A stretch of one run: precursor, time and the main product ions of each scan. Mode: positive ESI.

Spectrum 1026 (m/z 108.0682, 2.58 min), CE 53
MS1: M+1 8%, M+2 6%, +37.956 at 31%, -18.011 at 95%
#Mass  Abund (%)
101.0634  100
92.2009  92
52.1408  84
103.4034  80

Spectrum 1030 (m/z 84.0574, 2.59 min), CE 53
#Mass  Abund (%)
56.0499  100
53.0028  74

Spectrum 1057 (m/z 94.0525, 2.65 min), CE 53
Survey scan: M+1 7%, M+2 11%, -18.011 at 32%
#Mass  Abund (%)
53.0959  100
70.1366  92
70.8908  80
59.4917  77

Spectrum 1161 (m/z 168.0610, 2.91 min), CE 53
#Mass  Abund (%)
59.0625  100
62.9978  54
168.0609  44
75.0066  16
103.0288  16
91.9999  15
150.0552  13
92.0061  10
91.9957  7
121.0524  7
150.0373  7
92.0465  6
67.0455  6
81.0211  5
119.1540  5
110.0064  5
87.0258  5
61.0020  4

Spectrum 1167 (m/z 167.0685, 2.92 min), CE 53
#Mass  Abund (%)
60.0658  100
61.0021  69
167.0694  47
59.0624  44
74.0140  20
89.9999  18
62.0014  12
92.0025  11
71.9022  10
149.0454  9
62.0082  9
102.0365  9
120.0604  9
77.9425  8

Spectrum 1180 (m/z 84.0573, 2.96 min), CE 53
#Mass  Abund (%)
56.0499  100
67.4936  75
64.5126  66
59.7971  58

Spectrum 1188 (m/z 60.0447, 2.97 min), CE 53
#Mass  Abund (%)
60.0447  100
58.2858  5
52.7298  5

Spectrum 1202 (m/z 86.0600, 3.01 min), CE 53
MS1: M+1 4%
#Mass  Abund (%)
86.0601  100
58.0655  5

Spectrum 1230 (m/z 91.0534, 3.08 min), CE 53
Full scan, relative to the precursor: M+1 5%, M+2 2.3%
#Mass  Abund (%)
88.1472  100
81.2684  94

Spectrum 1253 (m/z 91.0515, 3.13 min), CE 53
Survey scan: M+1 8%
#Mass  Abund (%)
61.1331  100
59.6877  87
52.7919  81
53.9429  77
69.8394  74
50.1052  73

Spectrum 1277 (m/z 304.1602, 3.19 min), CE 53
#Mass  Abund (%)
91.0543  100
58.0655  25
65.0388  12
212.2374  9

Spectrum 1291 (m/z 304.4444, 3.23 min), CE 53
#Mass  Abund (%)
91.0543  100
58.0655  25
65.0388  12
212.2374  9

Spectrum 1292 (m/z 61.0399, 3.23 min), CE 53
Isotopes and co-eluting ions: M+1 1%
#Mass  Abund (%)
61.0400  100

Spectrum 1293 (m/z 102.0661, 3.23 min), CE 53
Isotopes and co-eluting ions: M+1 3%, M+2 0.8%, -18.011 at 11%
#Mass  Abund (%)
61.0400  100

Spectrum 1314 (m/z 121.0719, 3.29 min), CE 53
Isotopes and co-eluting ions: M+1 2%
#Mass  Abund (%)
61.0400  100

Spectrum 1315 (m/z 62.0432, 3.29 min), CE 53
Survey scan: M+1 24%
#Mass  Abund (%)
62.0433  100
51.8252  1
58.0532  1

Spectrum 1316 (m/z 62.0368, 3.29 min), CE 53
#Mass  Abund (%)
62.0370  100
56.0958  2

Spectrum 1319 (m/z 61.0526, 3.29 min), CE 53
#Mass  Abund (%)
61.0400  100

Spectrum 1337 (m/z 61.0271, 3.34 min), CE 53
#Mass  Abund (%)
61.0400  100

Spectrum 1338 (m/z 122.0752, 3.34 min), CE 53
#Mass  Abund (%)
61.0399  100
62.0433  54
62.0370  38

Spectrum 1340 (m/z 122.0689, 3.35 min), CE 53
#Mass  Abund (%)
61.0400  100
62.0433  58
62.0370  44
75.0757  5

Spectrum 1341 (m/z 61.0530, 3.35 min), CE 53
#Mass  Abund (%)
61.0400  100

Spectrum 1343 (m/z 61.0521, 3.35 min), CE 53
#Mass  Abund (%)
61.0400  100

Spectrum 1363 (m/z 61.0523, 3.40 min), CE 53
#Mass  Abund (%)
61.0400  100

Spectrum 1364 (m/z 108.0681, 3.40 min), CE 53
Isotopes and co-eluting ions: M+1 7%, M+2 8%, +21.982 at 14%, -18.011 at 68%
#Mass  Abund (%)
92.0006  100
92.0059  42
76.9653  41

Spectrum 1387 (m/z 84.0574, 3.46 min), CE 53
#Mass  Abund (%)
56.0498  100
60.9569  79

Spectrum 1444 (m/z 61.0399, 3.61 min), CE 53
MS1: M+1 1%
#Mass  Abund (%)
61.0400  100

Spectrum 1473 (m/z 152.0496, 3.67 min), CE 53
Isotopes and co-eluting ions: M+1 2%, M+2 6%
#Mass  Abund (%)
61.0020  100
87.0173  36
152.0501  31
124.1122  25
90.0000  24
134.0263  22
105.0410  18
111.0201  11
59.9940  10
115.9648  9
79.0247  9
92.0052  9
58.9954  8
129.9245  8
72.0604  7
75.8818  7

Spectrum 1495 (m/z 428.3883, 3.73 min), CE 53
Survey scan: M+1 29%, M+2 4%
#Mass  Abund (%)
261.2048  100
91.0545  83
55.0547  70
110.0967  61
69.0701  58
105.0702  56
92.0024  51
145.1023  48
260.2014  46
84.0811  46
224.2384  43
79.0544  42
303.9238  42
122.0966  35
67.0542  32
57.0699  25

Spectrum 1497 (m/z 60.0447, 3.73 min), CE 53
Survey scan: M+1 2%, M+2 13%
#Mass  Abund (%)
60.0811  100
60.0447  62

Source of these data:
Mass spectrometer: Thermo Q Exactive Orbitrap
Study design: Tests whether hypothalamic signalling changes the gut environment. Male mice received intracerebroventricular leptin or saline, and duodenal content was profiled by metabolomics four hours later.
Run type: pooled QC
This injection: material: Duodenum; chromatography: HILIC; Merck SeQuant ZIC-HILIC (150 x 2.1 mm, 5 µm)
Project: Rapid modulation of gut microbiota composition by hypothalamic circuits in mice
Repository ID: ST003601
